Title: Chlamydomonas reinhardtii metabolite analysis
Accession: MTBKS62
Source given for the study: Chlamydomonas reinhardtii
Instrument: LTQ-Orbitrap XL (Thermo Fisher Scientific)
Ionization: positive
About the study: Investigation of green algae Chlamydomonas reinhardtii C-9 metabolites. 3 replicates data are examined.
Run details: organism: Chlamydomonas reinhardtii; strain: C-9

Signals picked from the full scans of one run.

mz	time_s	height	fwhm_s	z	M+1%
435.6595	505	4.1e4	24	-	-
411.7008	505	3.7e4	8	-	-
554.2637	505	3.5e4	87	-	-
320.0964	505	3.2e4	15	-	-
570.3249	507	1.4e5	135	-	-
330.2386	507	8.6e4	20	-	-
810.3783	507	4.9e4	94	1	48
541.6148	509	1.9e5	96	-	-
547.9352	509	1.4e5	63	-	-
1218.3064	509	9.2e4	116	-	-
420.6725	509	7.7e4	19	2	51
191.0485	509	5.2e4	15	-	-
1233.3251	509	3.8e4	89	-	-
743.3665	509	3.2e4	55	-	-
846.3839	509	3.1e4	16	-	-
415.4482	511	1.5e5	83	-	-
411.7012	511	4.7e4	12	-	-
300.1917	511	3.2e4	16	-	-
551.3514	514	1.4e5	84	-	-
316.2229	514	1.4e5	44	1	17
263.1423	517	1.1e5	23	1	10
220.1193	517	7.7e4	13	-	-
290.0745	517	4.6e4	49	-	-
350.2074	517	3.6e4	25	-	-
235.1711	517	3.0e4	51	-	-
265.1546	519	1.9e5	17	1	13
310.1131	519	3.6e4	17	-	-
419.6829	522	8.8e4	17	2	37
548.6032	522	6.2e4	81	-	-
282.1196	522	6.1e4	15	-	-
237.1233	522	5.2e4	17	-	-
1219.3096	522	4.2e4	114	-	-
252.2168	522	3.4e4	76	-	-
285.0829	525	1.5e5	15	-	-
415.6990	525	7.7e4	83	-	-
288.1917	525	6.0e4	21	-	-
229.1546	525	4.0e4	21	-	-
427.6623	528	9.6e4	35	2	42
164.0740	528	8.6e4	18	-	-
449.2757	528	8.4e4	18	1	26
336.1917	528	5.5e4	27	-	-
262.0379	531	1.6e5	18	1	12
320.0964	531	1.1e5	18	-	-
360.2128	531	7.6e4	21	-	-
302.1961	531	7.5e4	21	-	-
1217.8045	531	6.8e4	111	-	-
419.6644	531	5.1e4	40	-	-
906.3879	531	3.6e4	18	1	48
166.0724	531	3.1e4	15	-	-
296.1339	534	3.4e4	21	-	-
415.1974	537	1.9e5	64	-	-
822.4085	537	1.2e5	116	-	-
570.8266	537	9.2e4	113	-	-
411.2032	537	8.2e4	81	-	-
534.9361	537	5.9e4	57	-	-
541.9489	537	4.8e4	87	-	-
435.1669	537	4.0e4	54	-	-
424.2539	537	3.4e4	18	-	-
1225.3141	537	3.3e4	21	-	-
195.0876	540	1.7e5	259	-	-
548.2694	540	9.9e4	108	-	-
411.4541	540	8.9e4	66	-	-
1232.8234	540	6.1e4	94	-	-
415.7419	540	5.3e4	32	2	63
439.2913	540	3.7e4	23	-	-
1226.8196	540	3.5e4	108	-	-
1240.8355	540	3.3e4	56	-	-
375.2027	540	3.1e4	18	-	-
224.1856	540	3.0e4	79	-	-
537.1689	543	1.5e5	14	1	22
328.2229	543	1.2e5	29	1	19
413.2757	543	6.0e4	26	1	20
822.9097	543	4.3e4	58	-	-
224.0917	543	4.0e4	14	-	-
235.1918	543	3.8e4	63	-	-
465.6703	543	3.8e4	15	-	-
270.0851	543	3.6e4	14	-	-
401.2758	543	3.3e4	23	-	-
944.4553	546	8.1e4	17	2	102
877.3615	546	8.1e4	17	1	48
275.1600	546	5.0e4	27	-	-
202.0699	546	4.7e4	19	-	-
159.1128	546	3.1e4	57	-	-
412.6605	549	8.5e4	16	-	-
1232.3221	549	7.2e4	108	-	-
275.4527	549	4.4e4	16	3	48
1092.4242	549	4.0e4	11	-	-
362.1855	549	3.0e4	17	-	-
329.1494	549	3.0e4	18	-	-
672.4292	549	2.9e4	17	-	-
400.7369	552	1.1e5	44	-	-
617.3868	552	9.4e4	22	1	31
295.1651	552	4.9e4	29	-	-
412.6547	552	4.8e4	25	2	48
374.1538	552	4.0e4	32	-	-
235.1690	552	3.6e4	138	-	-
382.6600	552	3.4e4	16	2	71
404.6681	554	1.7e5	30	-	-
412.6883	554	1.4e5	20	2	53
413.1655	554	1.0e5	15	-	-
235.1760	554	9.8e4	35	-	-
810.4393	554	8.5e4	180	2	82
810.3829	554	7.6e4	90	2	84
426.6544	554	7.3e4	44	2	69
1123.6303	554	6.8e4	14	1	59
461.2538	554	6.7e4	19	-	-
1123.7179	554	6.2e4	78	1	75
387.2600	554	5.2e4	25	-	-
1081.5544	554	4.7e4	20	-	-
376.0291	554	4.7e4	20	-	-
412.6474	554	4.5e4	24	2	49
609.2614	554	4.4e4	32	-	-
571.3284	554	4.1e4	99	-	-
609.3019	554	3.9e4	131	-	-
1362.7644	554	3.4e4	56	-	-
404.6478	556	1.2e5	27	2	47
1361.2611	556	1.1e5	134	-	-
413.1868	556	5.6e4	22	2	42
846.3256	556	5.3e4	24	1	53
264.7772	556	4.8e4	23	3	58
412.6936	556	4.8e4	14	2	57
824.8448	556	3.1e4	12	-	-
340.2229	556	3.0e4	19	-	-
150.0580	558	8.5e4	21	-	-
247.1652	558	6.7e4	23	-	-
208.1543	558	5.7e4	20	-	-
413.1612	558	5.0e4	17	-	-
845.9333	558	4.9e4	117	-	-
392.7393	558	4.5e4	22	-	-
829.3883	558	4.5e4	65	-	-
419.6633	558	4.4e4	25	-	-
1214.0673	558	4.2e4	19	1	70
802.4733	558	4.1e4	30	-	-
743.0325	558	3.6e4	66	-	-
1115.0534	558	3.6e4	111	-	-
201.1233	558	3.4e4	17	-	-
609.2517	558	3.2e4	50	-	-
963.0197	558	3.2e4	24	-	-
1632.6522	558	3.0e4	10	-	-
163.0601	560	1.8e5	22	-	-
303.1104	560	1.5e5	12	2	19
405.1698	560	7.0e4	19	2	26
509.7147	560	5.9e4	12	2	50
830.2941	560	5.7e4	14	1	45
412.6991	560	5.4e4	22	2	30
374.6422	560	4.6e4	19	2	67
375.1449	560	4.2e4	27	2	33
607.8141	560	3.8e4	18	2	62
463.9679	560	3.6e4	24	-	-
949.5144	560	3.1e4	12	-	-
1732.5534	560	3.0e4	10	-	-
217.0682	562	1.3e5	19	-	-
274.1761	562	1.1e5	42	-	-
196.0968	562	1.1e5	21	-	-
404.6727	562	1.1e5	27	2	41
784.4718	562	1.1e5	29	1	55
419.1328	562	1.0e5	12	-	-
222.0459	562	7.8e4	14	-	-
473.1176	562	6.4e4	19	-	-
405.1483	562	5.7e4	21	-	-
324.1893	562	4.8e4	14	-	-
1123.6166	562	4.5e4	29	-	-
214.5614	562	4.2e4	19	-	-
376.0263	562	4.0e4	48	-	-
501.6991	562	3.8e4	14	2	61
404.6874	562	3.6e4	19	-	-
822.8113	562	3.5e4	29	-	-
505.1479	562	3.5e4	15	-	-
153.0407	562	3.0e4	13	-	-
206.0710	564	1.8e5	19	2	13
389.1652	564	1.3e5	16	-	-
586.6348	564	1.1e5	123	1	16
201.9838	564	7.4e4	18	-	-
411.1471	564	6.9e4	16	-	-
373.6532	564	6.3e4	21	-	-
296.1579	564	6.3e4	14	-	-
404.6335	564	5.9e4	19	2	36
212.1128	564	4.7e4	16	-	-
1214.5691	564	4.3e4	27	1	62
381.2107	564	3.6e4	19	-	-
408.1386	564	3.5e4	12	-	-
319.0855	564	3.4e4	8	-	-
1219.8114	564	3.3e4	56	-	-
436.6674	564	3.3e4	29	-	-
279.0386	566	7.3e4	24	-	-
166.0330	566	6.9e4	24	-	-
374.6451	566	5.7e4	25	2	54
307.9897	566	4.3e4	73	-	-
457.1400	566	3.3e4	14	-	-
1360.7595	568	8.2e4	128	-	-
846.4349	568	4.8e4	172	-	-
1065.6359	568	4.4e4	38	-	-
263.0611	568	4.2e4	24	-	-
885.2576	568	3.9e4	27	1	56
326.2074	568	3.2e4	23	-	-
489.6763	568	3.0e4	32	-	-
334.1794	570	6.7e4	24	-	-
469.3536	573	3.3e4	92	-	-
249.1267	575	8.7e4	23	-	-
227.1026	575	8.3e4	22	-	-
